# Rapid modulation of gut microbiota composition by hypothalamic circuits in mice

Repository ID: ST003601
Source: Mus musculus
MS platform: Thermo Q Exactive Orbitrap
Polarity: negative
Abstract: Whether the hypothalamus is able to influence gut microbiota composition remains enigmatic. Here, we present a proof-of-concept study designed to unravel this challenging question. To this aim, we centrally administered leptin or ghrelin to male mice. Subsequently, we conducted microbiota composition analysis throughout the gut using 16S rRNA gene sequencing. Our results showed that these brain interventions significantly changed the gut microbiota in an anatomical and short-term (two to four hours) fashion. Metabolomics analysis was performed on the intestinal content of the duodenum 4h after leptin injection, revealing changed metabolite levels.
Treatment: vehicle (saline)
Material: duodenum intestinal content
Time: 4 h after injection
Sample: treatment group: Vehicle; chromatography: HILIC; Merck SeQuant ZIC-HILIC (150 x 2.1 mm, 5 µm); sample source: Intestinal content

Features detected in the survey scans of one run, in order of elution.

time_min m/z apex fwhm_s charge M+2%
24.55 61.9883 6.0e6 42 - -
24.66 93.0086 2.1e6 13 1 -
24.82 91.0044 2.0e8 16 1 1
25.24 146.9671 9.1e6 106 - -
25.40 160.8431 3.7e6 90 - -
25.40 162.8402 3.6e6 90 - -
25.56 92.0077 4.7e6 13 - -
25.61 146.9671 9.4e6 13 - -
25.61 160.8431 4.0e6 13 - -
25.72 89.0251 2.8e6 109 - -
25.77 91.0016 1.5e6 51 - -
25.83 91.0043 2.3e8 48 1 -
25.83 92.0076 5.2e6 35 - -
25.88 61.9883 7.1e6 19 - -
26.10 61.9883 7.0e6 29 - -
26.20 214.8806 7.4e6 256 1 -
26.20 241.8991 1.5e6 218 - -
26.26 146.9671 1.1e7 42 - -
26.36 91.0019 1.6e6 32 - -
26.42 91.0043 2.0e8 39 1 -
26.42 129.9769 1.1e6 475 - -
26.47 216.8771 2.1e6 243 - -
26.90 91.0043 1.9e8 42 - -
26.95 61.9883 8.8e6 16 - -
26.95 91.0015 1.2e6 38 - -
27.22 160.8431 4.9e6 96 - -
27.33 159.8797 1.0e6 291 - -
27.43 93.0088 1.6e6 16 - -
27.49 91.0044 1.7e8 29 - -
27.54 61.9883 8.6e6 19 - -
27.59 89.0251 1.8e6 22 - -
27.81 61.9883 9.3e6 22 - -
27.86 191.8558 1.3e6 291 - -
27.86 91.0013 1.1e6 19 - -
27.86 185.8664 8.0e5 295 - -
27.91 255.8220 9.5e5 125 - -
28.02 187.8619 1.3e7 295 1 61
28.02 68.9958 7.9e5 19 - -
28.29 91.0043 1.5e8 22 1 -
28.29 61.9882 9.9e6 19 - -
28.29 257.8191 8.2e5 128 - -
28.34 146.9671 1.1e7 109 - -
28.34 68.9957 8.5e5 13 - -
28.39 160.8431 6.6e6 160 - -
28.39 162.8402 6.3e6 272 1 31
28.50 91.0043 1.4e8 38 - -
28.87 86.0001 9.7e5 99 - -
28.92 68.9958 9.7e5 45 - -
29.14 91.0043 1.2e8 19 - -
29.14 61.9883 1.0e7 42 - -
29.30 91.0044 1.2e8 51 - -
29.30 86.0002 1.0e6 16 - -
29.57 61.9883 1.0e7 32 - -
29.57 146.9671 9.9e6 61 - -
29.57 89.0251 1.2e6 13 - -
29.57 133.0154 1.0e6 144 - -
29.62 80.9752 1.0e6 38 - -
29.78 89.0251 1.1e6 22 - -
29.99 80.9752 1.0e6 26 - -
30.05 61.9882 9.0e6 23 - -
30.26 91.0043 8.7e7 36 - -
30.26 68.9958 1.1e6 58 - -
30.26 80.9752 1.1e6 23 - -
30.26 121.9453 9.6e5 241 - -
30.37 61.9883 7.5e6 13 - -
30.43 89.0250 9.8e5 26 - -
30.48 132.9930 7.7e5 78 - -
30.59 91.0044 8.1e7 13 - -
30.59 126.9372 1.3e6 1080 - -
30.64 133.0154 1.0e6 58 - -
30.81 121.9453 9.6e5 32 - -
30.86 80.9752 1.1e6 13 - -
31.02 92.0079 1.7e6 13 - -
31.13 80.9753 1.1e6 26 - -
31.13 89.0251 9.0e5 65 - -
31.35 91.0043 8.3e7 39 - -
31.35 133.0155 8.9e5 33 - -
31.40 149.9956 5.5e6 236 - -
31.40 121.9453 8.5e5 33 - -
31.46 86.0001 1.5e6 149 - -
31.84 146.9671 8.4e6 114 - -
31.84 89.0251 8.3e5 36 - -
32.05 68.9958 1.0e6 13 - -
32.05 133.0155 9.8e5 75 - -
32.11 132.8691 9.6e5 62 - -
32.27 80.9752 1.1e6 36 1 -
32.27 68.9958 1.0e6 13 - -
32.43 146.9671 8.5e6 19 - -
32.43 86.0001 1.4e6 23 - -
32.49 162.8406 2.4e6 20 - -
32.65 91.0044 8.1e7 26 - -
32.65 132.8691 9.7e5 49 - -
32.76 68.9958 1.1e6 33 - -
